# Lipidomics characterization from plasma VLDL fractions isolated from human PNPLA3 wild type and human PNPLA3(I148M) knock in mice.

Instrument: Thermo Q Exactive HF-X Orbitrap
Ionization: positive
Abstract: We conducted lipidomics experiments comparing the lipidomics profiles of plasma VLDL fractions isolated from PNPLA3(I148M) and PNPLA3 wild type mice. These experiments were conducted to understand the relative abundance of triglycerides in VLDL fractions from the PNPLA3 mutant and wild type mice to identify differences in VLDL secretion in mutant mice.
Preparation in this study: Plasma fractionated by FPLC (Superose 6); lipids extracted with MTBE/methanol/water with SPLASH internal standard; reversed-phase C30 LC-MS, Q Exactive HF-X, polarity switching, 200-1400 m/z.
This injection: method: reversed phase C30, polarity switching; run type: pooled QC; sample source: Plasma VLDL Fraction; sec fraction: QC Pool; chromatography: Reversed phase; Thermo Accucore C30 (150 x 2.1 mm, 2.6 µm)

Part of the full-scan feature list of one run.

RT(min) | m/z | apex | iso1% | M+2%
18.25 | 319.8314 | 3.3e5 | - | -
18.25 | 432.2796 | 2.4e5 | - | -
18.25 | 541.4492 | 2.4e5 | - | -
18.26 | 319.5815 | 4.6e5 | - | -
18.26 | 319.3431 | 3.0e5 | - | -
18.26 | 635.5768 | 2.6e5 | - | -
18.27 | 214.2458 | 9.0e5 | - | -
18.27 | 1261.3256 | 8.4e5 | 114 | -
18.27 | 1316.3829 | 5.0e5 | - | -
18.27 | 1330.3630 | 4.8e5 | - | -
18.27 | 439.3815 | 3.2e5 | - | -
18.27 | 395.3548 | 3.1e5 | - | -
18.27 | 811.7023 | 2.8e5 | - | -
18.27 | 286.2369 | 2.6e5 | - | -
18.27 | 415.1270 | 2.3e5 | - | -
18.27 | 318.9640 | 1.9e5 | - | -
18.28 | 1295.3644 | 1.0e6 | - | -
18.28 | 700.6055 | 8.3e5 | - | -
18.28 | 1265.1412 | 7.8e5 | - | -
18.28 | 1286.3451 | 7.5e5 | 30 | -
18.28 | 1264.1585 | 7.2e5 | - | -
18.28 | 1263.1756 | 5.6e5 | - | -
18.28 | 744.6955 | 3.1e5 | - | -
18.28 | 1128.3139 | 2.8e5 | - | -
18.28 | 275.2769 | 2.6e5 | - | -
18.28 | 320.0909 | 2.6e5 | - | -
18.28 | 1280.5261 | 7.7e5 | - | -
18.28 | 719.6479 | 6.6e5 | - | -
18.28 | 1289.7367 | 6.2e5 | - | -
18.28 | 1327.3617 | 6.1e5 | 103 | 96
18.28 | 1292.7819 | 5.9e5 | 61 | -
18.28 | 1277.1274 | 4.7e5 | - | -
18.28 | 319.3319 | 4.3e5 | - | -
18.28 | 644.4934 | 4.0e5 | - | -
18.28 | 319.5926 | 3.4e5 | - | -
18.28 | 633.6307 | 3.1e5 | - | -
18.28 | 320.0815 | 2.6e5 | - | -
18.28 | 1335.4102 | 2.3e5 | - | -
18.28 | 282.2782 | 2.2e5 | - | -
18.29 | 1348.3776 | 9.6e5 | 43 | -
18.29 | 1277.5795 | 5.3e5 | - | -
18.29 | 1371.4087 | 4.1e5 | 94 | -
18.29 | 1369.4100 | 3.1e5 | - | -
18.29 | 645.6636 | 2.8e5 | - | -
18.29 | 564.5355 | 2.3e5 | - | -
18.30 | 1279.2093 | 9.2e5 | 122 | -
18.30 | 302.5583 | 8.9e5 | - | -
18.30 | 239.1484 | 4.8e5 | - | -
18.30 | 733.6625 | 4.0e5 | - | -
18.30 | 319.0922 | 3.4e5 | - | -
18.30 | 986.8825 | 3.2e5 | - | -
18.30 | 1324.3781 | 2.5e5 | - | -
18.31 | 1362.3923 | 5.1e5 | - | -
18.31 | 1311.3672 | 3.5e5 | - | -
18.31 | 1299.2788 | 2.7e5 | - | -
18.31 | 720.6502 | 2.5e5 | - | -
18.31 | 517.2554 | 2.5e5 | - | -
18.31 | 497.4227 | 2.3e5 | - | -
18.31 | 227.2001 | 2.2e5 | - | -
18.31 | 658.5954 | 9.5e5 | - | -
18.31 | 1264.3271 | 7.3e5 | - | -
18.31 | 812.6537 | 5.2e5 | 51 | -
18.31 | 551.4827 | 4.3e5 | 39 | -
18.31 | 214.2383 | 3.3e5 | - | -
18.31 | 1130.3130 | 2.3e5 | - | -
18.31 | 270.2421 | 2.3e5 | - | -
18.32 | 971.7084 | 5.4e5 | 76 | -
18.32 | 388.2531 | 3.4e5 | - | -
18.32 | 1006.8584 | 2.6e5 | - | -
18.32 | 1028.9280 | 2.5e5 | - | -
18.32 | 352.3203 | 2.5e5 | - | -
18.32 | 661.6611 | 2.3e5 | - | -
18.32 | 743.6768 | 2.3e5 | - | -
18.32 | 739.5956 | 2.2e5 | - | -
18.33 | 220.9340 | 2.6e5 | - | -
18.33 | 413.2655 | 2.5e5 | - | -
18.33 | 679.6037 | 2.3e5 | - | -
18.33 | 563.5765 | 2.1e5 | - | -
18.33 | 231.0928 | 1.9e5 | - | -
18.34 | 521.5057 | 3.7e5 | - | -
18.34 | 1206.3312 | 2.6e5 | - | -
18.34 | 761.6912 | 2.0e5 | - | -
18.35 | 651.5709 | 4.4e5 | - | -
18.35 | 415.1266 | 2.5e5 | - | -
18.35 | 551.2395 | 2.4e5 | - | -
18.35 | 659.5125 | 2.0e5 | - | -
18.35 | 922.6973 | 2.0e5 | - | -
18.35 | 229.1987 | 1.9e5 | - | -
18.36 | 369.3507 | 3.3e5 | - | -
18.37 | 890.7224 | 6.2e5 | - | -
18.38 | 1079.9417 | 2.7e5 | - | -
18.40 | 579.5136 | 4.1e5 | - | -
18.40 | 565.5362 | 2.3e5 | - | -
18.40 | 438.2267 | 2.0e5 | - | -
18.41 | 1016.7690 | 6.3e5 | 85 | -
18.41 | 921.6930 | 2.5e5 | - | -
18.42 | 811.7020 | 2.8e5 | 57 | -
18.42 | 250.1773 | 2.5e5 | - | -
18.42 | 271.2261 | 2.3e5 | - | -
18.42 | 891.7256 | 4.1e5 | - | -
18.42 | 763.7016 | 2.9e5 | - | -
18.44 | 777.7179 | 5.8e5 | - | -
18.44 | 840.7060 | 4.0e5 | - | -
18.44 | 251.1488 | 2.8e5 | - | -
18.45 | 1080.9450 | 1.9e5 | - | -
18.46 | 372.1006 | 2.7e5 | - | -
18.46 | 214.2438 | 2.5e5 | - | -
18.46 | 1018.7755 | 2.3e5 | - | -
18.47 | 479.4817 | 2.1e5 | - | -
18.47 | 302.5529 | 1.9e5 | - | -
18.49 | 241.0503 | 2.6e5 | - | -
18.49 | 841.7095 | 2.5e5 | - | -
18.50 | 282.2785 | 2.5e5 | - | -
18.50 | 799.6943 | 2.0e5 | - | -
18.51 | 661.6044 | 2.4e5 | - | -
18.52 | 214.2502 | 3.3e5 | - | -
18.52 | 593.4930 | 2.6e5 | - | -
18.52 | 688.5195 | 2.3e5 | - | -
18.52 | 611.1836 | 1.9e5 | - | -
18.53 | 302.5564 | 3.4e5 | - | -
18.53 | 639.5807 | 2.6e5 | - | -
18.53 | 432.2797 | 2.1e5 | - | -
18.53 | 618.6358 | 2.0e5 | - | -
18.53 | 523.4515 | 2.0e5 | - | -
18.53 | 291.2522 | 1.9e5 | - | -
18.54 | 1353.5228 | 7.3e5 | 60 | -
18.54 | 1351.5208 | 7.3e5 | - | -
18.54 | 674.6176 | 3.1e5 | - | -
18.54 | 1130.3139 | 2.1e5 | - | -
18.54 | 225.1956 | 1.9e5 | - | -
18.54 | 476.3055 | 1.9e5 | - | -
18.54 | 716.5504 | 2.5e5 | - | -
18.55 | 344.2270 | 2.8e5 | - | -
18.55 | 723.5104 | 2.4e5 | - | -
18.55 | 718.6153 | 2.4e5 | - | -
18.55 | 868.7292 | 2.0e5 | - | -
18.56 | 1353.2193 | 6.6e5 | 92 | -
18.56 | 223.0632 | 3.9e5 | - | -
18.56 | 949.7156 | 3.5e5 | - | -
18.56 | 774.7058 | 2.2e5 | - | -
18.57 | 1391.3973 | 9.3e5 | - | -
18.57 | 619.5958 | 5.1e5 | - | -
18.57 | 337.8360 | 3.5e5 | - | -
18.57 | 610.1832 | 2.9e5 | - | -
18.58 | 1351.1791 | 1.0e6 | 107 | 92
18.58 | 337.5858 | 2.7e5 | - | -
18.58 | 214.2375 | 2.4e5 | - | -
18.58 | 214.2438 | 7.7e5 | - | -
18.58 | 1335.3466 | 6.6e5 | 123 | -
18.59 | 1351.5648 | 1.0e6 | 101 | 88
18.59 | 1352.2202 | 7.6e5 | 139 | -
18.59 | 1336.0335 | 4.3e5 | - | -
18.59 | 338.0977 | 2.7e5 | - | -
18.59 | 338.5861 | 2.5e5 | - | -
18.59 | 338.5960 | 2.2e5 | - | -
18.59 | 942.6984 | 2.2e5 | - | -
18.60 | 746.5613 | 3.0e5 | - | -
18.60 | 445.1193 | 2.7e5 | - | -
18.60 | 337.5972 | 2.7e5 | - | -
18.60 | 659.5124 | 2.6e5 | - | -
18.60 | 939.8475 | 2.3e5 | - | -
18.60 | 689.6358 | 2.1e5 | - | -
18.60 | 585.4762 | 2.0e5 | - | -
18.61 | 1339.3448 | 7.3e5 | 52 | -
18.61 | 589.6028 | 5.9e5 | - | -
18.61 | 1337.9972 | 5.0e5 | 143 | -
18.61 | 713.6541 | 4.8e5 | - | -
18.61 | 1365.9591 | 4.8e5 | 111 | -
18.61 | 1337.0129 | 4.4e5 | 215 | -
18.61 | 1338.9802 | 4.3e5 | 70 | -
18.61 | 1364.9422 | 3.2e5 | - | -
18.61 | 672.5244 | 3.1e5 | - | -
18.61 | 633.6328 | 3.0e5 | - | -
18.61 | 731.6851 | 2.7e5 | - | -
18.61 | 337.8478 | 2.4e5 | - | -
18.61 | 615.4865 | 2.4e5 | - | -
18.61 | 249.1541 | 2.0e5 | - | -
18.62 | 703.6541 | 6.3e5 | - | -
18.62 | 561.5714 | 6.1e5 | 41 | -
18.62 | 592.5669 | 3.5e5 | - | -
18.62 | 338.0857 | 3.3e5 | - | -
18.62 | 564.5352 | 3.1e5 | - | -
18.62 | 214.2511 | 3.1e5 | - | -
18.62 | 338.2158 | 2.7e5 | - | -
18.62 | 302.3048 | 2.5e5 | - | -
18.62 | 659.5981 | 2.4e5 | - | -
18.62 | 205.0744 | 2.4e5 | - | -
18.62 | 1370.0194 | 2.2e5 | - | -
18.62 | 1370.3841 | 4.1e5 | - | -
18.62 | 395.3551 | 2.0e5 | - | -
18.63 | 343.1533 | 2.3e5 | - | -
18.63 | 1028.9268 | 1.9e5 | - | -
18.64 | 997.7242 | 8.3e5 | 56 | -
18.64 | 802.7006 | 2.5e5 | - | -
18.64 | 898.6961 | 2.3e5 | - | -
18.64 | 291.2523 | 2.1e5 | - | -
18.64 | 288.9214 | 2.1e5 | - | -
18.64 | 369.3499 | 2.0e5 | - | -
18.64 | 286.2371 | 2.0e5 | - | -
18.65 | 302.5589 | 5.1e5 | - | -
18.65 | 782.6949 | 4.8e5 | - | -
18.65 | 986.8825 | 3.0e5 | - | -
18.65 | 688.5200 | 2.7e5 | - | -
18.65 | 790.6908 | 4.5e5 | - | -
18.65 | 644.4938 | 2.9e5 | - | -
18.65 | 593.5676 | 2.8e5 | - | -
18.65 | 541.4495 | 2.3e5 | - | -
18.65 | 1018.7837 | 1.9e5 | - | -
18.65 | 423.4189 | 1.9e5 | - | -
18.66 | 866.7220 | 1.0e6 | - | -
18.66 | 315.1220 | 2.8e5 | - | -
18.69 | 781.6916 | 8.2e5 | - | -
18.69 | 778.7224 | 3.5e5 | - | -
18.69 | 577.5722 | 2.5e5 | - | -
18.69 | 867.7256 | 7.1e5 | - | -
18.69 | 817.7118 | 4.5e5 | - | -
18.69 | 791.6938 | 2.7e5 | - | -
18.69 | 443.1821 | 2.0e5 | - | -
18.69 | 1019.7857 | 2.0e5 | - | -
18.70 | 811.7024 | 2.5e5 | 60 | -
18.71 | 799.6940 | 2.3e5 | - | -
18.72 | 816.7084 | 7.9e5 | - | -
18.72 | 897.6934 | 3.3e5 | - | -
18.72 | 250.1774 | 2.0e5 | - | -
18.72 | 841.7098 | 1.9e5 | - | -
18.86 | 924.7128 | 5.6e5 | - | -
18.91 | 923.7094 | 9.5e5 | - | -
18.93 | 874.6969 | 2.8e5 | - | -
18.94 | 843.7258 | 6.0e5 | - | -
18.95 | 1079.9429 | 2.0e5 | - | -
18.96 | 842.7225 | 9.9e5 | - | -
18.97 | 480.1567 | 2.8e5 | 37 | -
18.97 | 763.7014 | 2.7e5 | - | -
18.98 | 607.5449 | 3.1e5 | - | -
18.99 | 830.7224 | 2.4e5 | 54 | -
18.99 | 880.7389 | 1.9e5 | - | -
19.00 | 1020.7994 | 2.2e5 | - | -
19.03 | 958.7846 | 4.5e5 | - | -
19.04 | 940.8848 | 1.9e5 | - | -
19.04 | 966.7011 | 2.1e5 | 44 | -
19.06 | 959.7874 | 3.2e5 | - | -
19.07 | 965.6985 | 2.4e5 | - | -
19.07 | 986.8127 | 1.9e5 | - | -
19.15 | 873.6934 | 4.2e5 | - | -
19.19 | 999.7405 | 3.1e5 | 75 | 39
19.19 | 766.6922 | 2.4e5 | - | -
19.20 | 877.7819 | 4.0e5 | 59 | -
19.21 | 792.7062 | 9.7e5 | - | -
19.21 | 856.7383 | 3.3e5 | - | -
19.21 | 523.4519 | 2.4e5 | - | -
19.23 | 933.7726 | 4.2e5 | - | -
19.23 | 823.6776 | 3.2e5 | 65 | -
19.23 | 707.6366 | 2.1e5 | - | -
19.23 | 593.4931 | 1.9e5 | - | -
19.23 | 906.7539 | 6.4e5 | 64 | -
19.23 | 795.7089 | 1.9e5 | - | -
19.24 | 793.7100 | 5.4e5 | - | -
19.25 | 857.7412 | 2.1e5 | - | -
19.27 | 932.7694 | 4.8e5 | - | -
19.28 | 255.0660 | 4.2e5 | - | -
19.28 | 241.0505 | 3.0e5 | - | -
19.29 | 997.8020 | 6.1e5 | - | -
19.29 | 850.6967 | 4.6e5 | 36 | -
19.29 | 847.7478 | 3.1e5 | - | -
19.30 | 311.0448 | 2.0e5 | - | -
19.31 | 1251.1390 | 3.4e5 | 54 | -
19.31 | 1268.1621 | 2.9e5 | 50 | -
19.34 | 849.6931 | 7.5e5 | - | -
19.34 | 900.7124 | 8.4e5 | - | -
19.34 | 975.7403 | 7.5e5 | 79 | 30
19.38 | 891.6830 | 1.9e5 | - | -
19.42 | 647.6262 | 3.6e5 | - | -
19.42 | 985.7974 | 2.5e5 | - | -
19.42 | 701.6459 | 2.3e5 | - | -
19.42 | 599.5022 | 2.3e5 | 41 | -
19.42 | 913.8003 | 1.9e5 | - | -
19.43 | 214.2491 | 2.9e5 | - | -
19.44 | 961.8007 | 5.9e5 | - | -
19.44 | 896.8713 | 2.5e5 | - | -
19.44 | 1022.8151 | 2.3e5 | - | -
19.44 | 621.5989 | 2.2e5 | - | -
19.45 | 214.2435 | 2.8e5 | - | -
19.45 | 1011.8117 | 1.8e5 | - | -
19.46 | 596.5113 | 2.0e5 | - | -
19.46 | 630.1922 | 2.0e5 | - | -
19.46 | 986.8080 | 2.6e5 | - | -
19.47 | 882.7534 | 6.5e5 | 61 | -
19.47 | 806.7223 | 3.8e5 | 59 | -
19.47 | 555.1756 | 2.1e5 | - | -
19.48 | 908.7691 | 9.1e5 | 69 | -
19.49 | 967.7129 | 2.8e5 | - | -
19.49 | 590.6056 | 1.9e5 | - | -
19.52 | 987.8120 | 3.6e5 | 77 | -
19.53 | 968.9146 | 8.3e5 | 66 | -
19.53 | 832.7378 | 7.0e5 | 55 | -
19.53 | 1004.8255 | 1.9e5 | - | -
19.55 | 941.6990 | 4.8e5 | 66 | -
19.55 | 931.9149 | 2.3e5 | - | -
19.56 | 960.7997 | 6.9e5 | - | -
19.56 | 952.8861 | 2.3e5 | - | -
19.58 | 951.8810 | 3.7e5 | - | -
19.58 | 970.9172 | 2.1e5 | - | -
19.59 | 739.5986 | 2.7e5 | - | -
19.60 | 920.8768 | 3.1e5 | 70 | -
19.60 | 962.8111 | 5.4e5 | - | -
19.60 | 214.2447 | 2.6e5 | - | -
19.64 | 863.7096 | 2.4e5 | - | -
19.65 | 679.6030 | 2.6e5 | - | -
19.65 | 270.2422 | 2.1e5 | - | -
19.67 | 738.6019 | 3.4e5 | - | -
19.67 | 491.4423 | 1.9e5 | - | -
19.70 | 980.8266 | 1.9e5 | - | -
19.71 | 929.7469 | 5.8e5 | - | -
19.71 | 497.4224 | 1.9e5 | - | -
19.71 | 943.7110 | 3.1e5 | - | -
19.73 | 917.6979 | 3.2e5 | - | -
19.73 | 1000.8227 | 1.9e5 | - | -
19.73 | 689.6926 | 1.9e5 | - | -
19.74 | 302.5567 | 2.3e5 | - | -
19.74 | 794.7223 | 9.6e5 | 53 | 16
19.74 | 822.7448 | 9.2e5 | 25 | -
19.77 | 768.7084 | 2.3e5 | - | -
19.77 | 930.7495 | 2.1e5 | - | -
19.78 | 826.6966 | 3.1e5 | - | -
19.78 | 922.8280 | 3.1e5 | - | -
19.78 | 896.8717 | 2.5e5 | - | -
19.78 | 918.7015 | 2.1e5 | - | -
19.78 | 648.6287 | 2.1e5 | - | -
19.78 | 674.6179 | 2.8e5 | - | -
19.80 | 998.8154 | 6.2e5 | 62 | -
19.80 | 302.5618 | 2.9e5 | - | -
19.81 | 1230.1651 | 2.8e5 | - | -
19.81 | 581.5313 | 1.9e5 | - | -
19.82 | 601.5185 | 5.9e5 | - | -
19.82 | 214.2491 | 4.9e5 | - | -
19.82 | 825.6928 | 4.7e5 | - | -
19.82 | 661.6631 | 2.4e5 | - | -
19.82 | 615.4858 | 2.4e5 | - | -
19.82 | 1251.1377 | 6.5e5 | 71 | -
19.82 | 573.4868 | 3.4e5 | - | -
19.82 | 872.8973 | 3.3e5 | - | -
19.83 | 302.5576 | 3.9e5 | - | -
19.83 | 537.5050 | 2.7e5 | - | -
19.83 | 241.0504 | 2.1e5 | - | -
19.84 | 231.0929 | 2.0e5 | - | -
19.84 | 743.6788 | 1.9e5 | - | -
19.85 | 1250.1351 | 6.9e5 | - | -
19.85 | 865.3061 | 4.3e5 | 59 | -
19.85 | 880.3260 | 4.3e5 | - | -
19.85 | 930.8061 | 2.8e5 | - | -
19.85 | 881.3415 | 2.6e5 | - | -
19.85 | 716.5505 | 2.3e5 | - | -
19.85 | 261.1093 | 2.0e5 | - | -
19.86 | 941.8290 | 3.6e5 | - | -
19.86 | 867.6824 | 3.1e5 | - | -
19.86 | 1231.1712 | 2.2e5 | - | -
19.86 | 906.6791 | 2.2e5 | - | -
19.86 | 703.2121 | 2.0e5 | - | -
19.86 | 1267.1608 | 7.6e5 | 77 | 41
19.87 | 939.8092 | 8.8e5 | 66 | -
19.87 | 602.5209 | 2.9e5 | - | -
19.87 | 761.6900 | 2.0e5 | - | -
19.87 | 945.8300 | 2.0e5 | - | -
19.87 | 1283.1535 | 1.9e5 | - | -
19.88 | 700.6300 | 8.9e5 | - | -
19.88 | 928.7957 | 6.6e5 | 62 | -
19.88 | 645.6642 | 3.5e5 | - | -
19.88 | 890.9892 | 2.4e5 | - | -
19.88 | 942.8114 | 2.3e5 | 68 | -
19.88 | 218.1943 | 2.1e5 | - | -
19.88 | 638.6265 | 1.9e5 | - | -
19.88 | 218.4448 | 1.9e5 | - | -
19.89 | 970.8410 | 4.6e5 | - | -
19.89 | 574.4897 | 2.1e5 | - | -
19.89 | 902.8006 | 8.5e5 | - | -
19.89 | 956.8253 | 5.6e5 | - | -
19.89 | 944.8254 | 3.3e5 | - | -
19.89 | 906.7510 | 2.7e5 | - | -
19.89 | 395.3551 | 2.1e5 | - | -
19.90 | 872.6683 | 8.5e5 | - | -
19.90 | 919.7136 | 4.5e5 | 69 | -
19.90 | 774.5387 | 2.1e5 | - | -
19.91 | 938.8116 | 8.0e5 | - | -
19.91 | 214.2443 | 4.6e5 | - | -
19.91 | 971.8454 | 3.2e5 | - | -
19.91 | 954.8092 | 2.7e5 | 66 | -
19.92 | 855.7420 | 3.8e5 | 76 | -
19.92 | 957.8287 | 3.7e5 | - | -
19.92 | 214.2393 | 3.7e5 | - | -
19.92 | 714.6015 | 2.6e5 | - | -
19.92 | 982.8430 | 2.5e5 | - | -
19.92 | 908.9715 | 2.2e5 | - | -
19.94 | 893.6986 | 9.5e5 | 63 | 28
19.94 | 599.5023 | 8.6e5 | 38 | -
19.94 | 218.1882 | 2.6e5 | - | -
19.94 | 873.6715 | 5.5e5 | - | -
19.94 | 945.7141 | 2.5e5 | - | -
19.94 | 214.2485 | 2.0e5 | - | -
19.94 | 996.8542 | 2.0e5 | - | -
19.95 | 915.8187 | 7.1e5 | - | -
